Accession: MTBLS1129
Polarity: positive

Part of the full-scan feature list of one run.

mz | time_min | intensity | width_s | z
508.304 | 7.33 | 3.2e3 | 7 | -
355.283 | 7.34 | 1.6e4 | 3 | 1
245.227 | 7.34 | 1.4e4 | 3 | 1
319.195 | 7.34 | 9.0e3 | 3 | 1
423.259 | 7.34 | 7.1e3 | 3 | 1
456.227 | 7.34 | 5.3e3 | 3 | 1
393.229 | 7.34 | 4.4e3 | 3 | -
374.257 | 7.34 | 3.8e3 | 2 | 2
548.402 | 7.34 | 3.3e3 | 3 | 2
206.105 | 7.35 | 3.6e3 | 3 | 2
311.255 | 7.36 | 3.1e3 | 6 | 1
702.537 | 7.37 | 3.2e3 | 4 | -
399.768 | 7.37 | 9.5e3 | 65 | -
382.439 | 7.37 | 5.2e3 | 3 | -
340.393 | 7.38 | 7.7e3 | 4 | -
201.974 | 7.38 | 4.1e3 | 51 | -
658.508 | 7.38 | 3.6e3 | 4 | 1
538.340 | 7.39 | 3.5e3 | 14 | -
184.985 | 7.39 | 1.3e4 | 55 | 1
494.313 | 7.39 | 4.3e3 | 5 | 1
337.104 | 7.39 | 3.8e3 | 20 | -
229.139 | 7.40 | 4.2e3 | 6 | -
384.382 | 7.40 | 9.0e3 | 3 | 1
478.328 | 7.40 | 8.3e3 | 31 | -
305.247 | 7.40 | 3.5e3 | 2 | -
751.393 | 7.41 | 6.9e3 | 2 | 1
504.344 | 7.41 | 4.5e3 | 15 | -
496.336 | 7.41 | 4.4e3 | 4 | 1
217.104 | 7.41 | 7.2e3 | 19 | -
614.482 | 7.41 | 4.8e3 | 3 | 1
145.954 | 7.41 | 3.8e3 | 53 | -
372.271 | 7.41 | 3.8e3 | 44 | -
362.237 | 7.41 | 3.7e3 | 20 | -
143.959 | 7.42 | 8.6e3 | 21 | -
514.325 | 7.43 | 7.1e3 | 4 | -
570.456 | 7.44 | 6.0e3 | 3 | 1
538.386 | 7.44 | 4.1e3 | 2 | -
308.189 | 7.45 | 3.6e3 | 3 | -
369.188 | 7.45 | 3.4e3 | 2 | -
494.319 | 7.46 | 4.3e3 | 5 | -
694.464 | 7.46 | 3.1e3 | 3 | 1
526.430 | 7.46 | 6.6e3 | 3 | 1
373.210 | 7.47 | 1.6e4 | 3 | 1
351.216 | 7.47 | 1.0e4 | 3 | 1
435.180 | 7.47 | 6.9e3 | 3 | 1
518.360 | 7.47 | 5.1e3 | 4 | 1
497.149 | 7.47 | 3.4e3 | 3 | -
589.536 | 7.47 | 3.2e3 | 13 | -
453.157 | 7.47 | 3.1e3 | 4 | 1
311.237 | 7.47 | 1.3e4 | 3 | 1
744.580 | 7.47 | 3.4e3 | 13 | -
487.359 | 7.48 | 3.4e3 | 3 | -
480.343 | 7.48 | 7.0e3 | 4 | 1
482.404 | 7.48 | 6.3e3 | 3 | 1
305.247 | 7.48 | 3.9e3 | 3 | -
460.269 | 7.48 | 3.3e3 | 26 | -
588.532 | 7.49 | 8.9e3 | 19 | -
583.323 | 7.49 | 6.5e3 | 11 | 1
623.316 | 7.49 | 6.4e3 | 12 | 1
229.143 | 7.49 | 4.4e3 | 2 | -
766.551 | 7.49 | 3.4e3 | 8 | -
166.106 | 7.49 | 3.3e3 | 28 | -
378.296 | 7.50 | 6.0e3 | 6 | 1
443.332 | 7.50 | 5.1e3 | 3 | -
354.284 | 7.50 | 4.2e3 | 10 | -
438.379 | 7.50 | 3.5e3 | 3 | -
679.418 | 7.50 | 3.4e3 | 2 | 1
565.314 | 7.50 | 3.1e3 | 13 | -
332.333 | 7.51 | 1.2e4 | 2 | -
321.212 | 7.51 | 1.1e4 | 2 | -
255.946 | 7.51 | 6.2e3 | 1 | -
310.310 | 7.51 | 5.7e3 | 6 | -
428.335 | 7.51 | 6.3e3 | 35 | -
472.362 | 7.51 | 5.4e3 | 19 | -
399.306 | 7.51 | 4.0e3 | 3 | -
229.139 | 7.52 | 4.9e3 | 8 | -
400.304 | 7.52 | 4.2e3 | 64 | -
377.324 | 7.52 | 3.2e3 | 3 | -
256.263 | 7.52 | 1.1e4 | 4 | -
407.256 | 7.53 | 8.2e3 | 10 | 1
149.081 | 7.53 | 4.2e3 | 31 | -
868.545 | 7.53 | 3.3e3 | 9 | -
400.766 | 7.54 | 3.3e3 | 50 | -
311.150 | 7.55 | 1.5e4 | 2 | 1
219.210 | 7.55 | 8.4e3 | 3 | -
334.204 | 7.55 | 7.2e3 | 2 | 1
293.178 | 7.55 | 5.1e3 | 2 | -
238.225 | 7.55 | 4.1e3 | 2 | -
255.232 | 7.55 | 3.4e3 | 3 | -
237.219 | 7.55 | 2.6e4 | 3 | -
352.177 | 7.55 | 1.7e4 | 3 | 1
343.286 | 7.55 | 1.4e4 | 28 | 1
318.226 | 7.55 | 5.4e3 | 3 | 1
755.491 | 7.56 | 4.3e3 | 2 | -
735.671 | 7.56 | 2.5e4 | 2 | -
368.199 | 7.56 | 1.5e4 | 2 | 2
721.190 | 7.56 | 1.3e4 | 2 | -
796.544 | 7.56 | 1.0e4 | 2 | 1
377.184 | 7.56 | 9.0e3 | 3 | 2
742.776 | 7.56 | 8.3e3 | 1 | -
